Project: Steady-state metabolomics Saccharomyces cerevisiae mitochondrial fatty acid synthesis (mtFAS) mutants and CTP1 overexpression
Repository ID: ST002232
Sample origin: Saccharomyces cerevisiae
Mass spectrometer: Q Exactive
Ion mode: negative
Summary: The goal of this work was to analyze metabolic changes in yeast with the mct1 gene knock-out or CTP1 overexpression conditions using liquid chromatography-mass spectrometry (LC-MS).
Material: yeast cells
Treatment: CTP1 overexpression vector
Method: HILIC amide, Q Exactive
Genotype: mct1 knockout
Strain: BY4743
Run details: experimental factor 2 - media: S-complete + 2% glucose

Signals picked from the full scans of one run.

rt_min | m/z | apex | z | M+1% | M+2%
1.83 | 182.047 | 5.6e6 | - | - | -
1.83 | 158.047 | 5.4e6 | - | - | -
1.83 | 170.047 | 4.9e6 | - | - | -
1.83 | 131.041 | 4.0e6 | - | - | -
1.83 | 131.045 | 3.5e6 | - | - | -
1.83 | 318.255 | 7.4e6 | - | - | -
1.83 | 268.200 | 2.9e6 | - | - | -
1.84 | 253.235 | 9.2e6 | - | - | -
1.84 | 413.124 | 4.3e6 | - | - | -
1.84 | 555.390 | 3.4e6 | - | - | -
1.84 | 253.192 | 3.3e6 | - | - | -
1.84 | 83.025 | 2.0e7 | - | - | -
1.84 | 199.007 | 6.9e6 | - | - | -
1.84 | 126.905 | 6.7e6 | - | - | -
1.84 | 124.992 | 6.5e6 | - | - | -
1.84 | 265.148 | 5.5e6 | - | - | -
1.84 | 387.024 | 5.3e6 | - | - | -
1.84 | 379.216 | 5.2e6 | - | - | -
1.84 | 341.270 | 4.3e6 | - | - | -
1.84 | 371.066 | 3.1e6 | - | - | -
1.84 | 553.251 | 3.0e6 | - | - | -
1.85 | 285.207 | 1.9e7 | - | - | -
1.85 | 267.196 | 1.7e7 | - | - | -
1.85 | 283.191 | 1.4e7 | - | - | -
1.85 | 533.080 | 1.2e7 | - | - | -
1.85 | 628.469 | 8.8e6 | 1 | 47 | -
1.85 | 695.453 | 8.5e6 | 1 | 50 | -
1.85 | 171.103 | 7.6e6 | - | - | -
1.85 | 292.228 | 7.2e6 | - | - | -
1.85 | 611.525 | 5.1e6 | - | - | -
1.85 | 199.098 | 3.7e6 | - | - | -
1.85 | 310.202 | 3.7e6 | - | - | -
1.85 | 613.338 | 3.5e6 | - | - | -
1.85 | 627.153 | 3.4e6 | - | - | -
1.85 | 287.222 | 3.1e6 | - | - | -
1.85 | 265.180 | 3.0e6 | - | - | -
1.85 | 615.354 | 2.9e6 | - | - | -
1.85 | 312.218 | 3.8e6 | - | - | -
1.85 | 325.275 | 2.9e6 | - | - | -
1.85 | 630.484 | 2.9e6 | - | - | -
1.87 | 240.059 | 1.0e7 | - | - | -
1.87 | 241.217 | 1.0e7 | 1 | 18 | -
1.87 | 251.202 | 4.2e6 | - | - | -
1.87 | 82.030 | 3.3e6 | - | - | -
1.87 | 74.160 | 5.6e6 | - | - | -
1.87 | 389.291 | 4.4e6 | - | - | -
1.87 | 312.105 | 3.9e6 | - | - | -
1.87 | 263.165 | 3.2e6 | - | - | -
1.87 | 493.244 | 3.0e6 | - | - | -
1.88 | 84.951 | 2.7e6 | - | - | -
1.89 | 301.023 | 4.5e6 | - | - | -
1.89 | 159.082 | 3.5e6 | - | - | -
1.89 | 231.175 | 3.4e6 | - | - | -
1.89 | 727.442 | 3.3e6 | - | - | -
1.89 | 495.192 | 3.1e6 | - | - | -
1.89 | 525.379 | 2.7e6 | - | - | -
1.89 | 827.401 | 2.7e6 | - | - | -
1.90 | 513.122 | 1.4e7 | 1 | 36 | -
1.90 | 671.312 | 7.8e6 | 1 | 44 | -
1.90 | 549.075 | 6.0e6 | - | - | -
1.90 | 477.181 | 5.3e6 | 1 | 33 | -
1.90 | 451.156 | 4.2e6 | - | - | -
1.90 | 499.364 | 3.8e6 | - | - | -
1.90 | 683.416 | 3.1e6 | 1 | 67 | -
1.90 | 641.406 | 1.4e7 | 1 | 43 | -
1.90 | 433.012 | 1.1e7 | 1 | 40 | 30
1.90 | 261.016 | 1.0e7 | - | - | -
1.90 | 110.958 | 7.7e6 | - | - | -
1.90 | 432.288 | 5.6e6 | - | - | -
1.90 | 430.195 | 5.2e6 | - | - | -
1.90 | 357.014 | 5.0e6 | - | - | -
1.90 | 91.056 | 4.0e6 | - | - | -
1.90 | 249.150 | 3.8e6 | - | - | -
1.90 | 376.042 | 2.8e6 | - | - | -
1.90 | 470.182 | 2.8e6 | - | - | -
1.90 | 335.152 | 1.4e7 | 2 | 43 | -
1.90 | 163.040 | 7.1e6 | - | - | -
1.90 | 279.123 | 5.1e6 | - | - | -
1.90 | 431.301 | 3.2e6 | - | - | -
1.90 | 309.171 | 3.1e6 | - | - | -
1.91 | 213.186 | 8.0e6 | - | - | -
1.91 | 446.192 | 3.6e6 | - | - | -
1.92 | 429.191 | 1.8e7 | - | - | -
1.92 | 116.929 | 1.4e7 | - | - | -
1.92 | 513.122 | 1.2e7 | - | - | -
1.92 | 549.075 | 9.9e6 | 1 | 37 | -
1.92 | 671.312 | 8.1e6 | - | - | -
1.92 | 134.895 | 7.7e6 | - | - | -
1.92 | 82.954 | 7.0e6 | - | - | -
1.92 | 445.186 | 7.0e6 | - | - | -
1.92 | 165.056 | 5.0e6 | - | - | -
1.92 | 489.213 | 3.9e6 | - | - | -
1.92 | 488.192 | 3.3e6 | - | - | -
1.92 | 505.208 | 3.1e6 | - | - | -
1.92 | 136.892 | 3.0e6 | - | - | -
1.93 | 445.200 | 1.9e7 | 1 | 21 | -
1.93 | 331.016 | 1.1e7 | - | - | -
1.93 | 225.062 | 9.8e6 | - | - | -
1.93 | 385.178 | 8.5e6 | 1 | 28 | -
1.93 | 431.184 | 8.5e6 | - | - | -
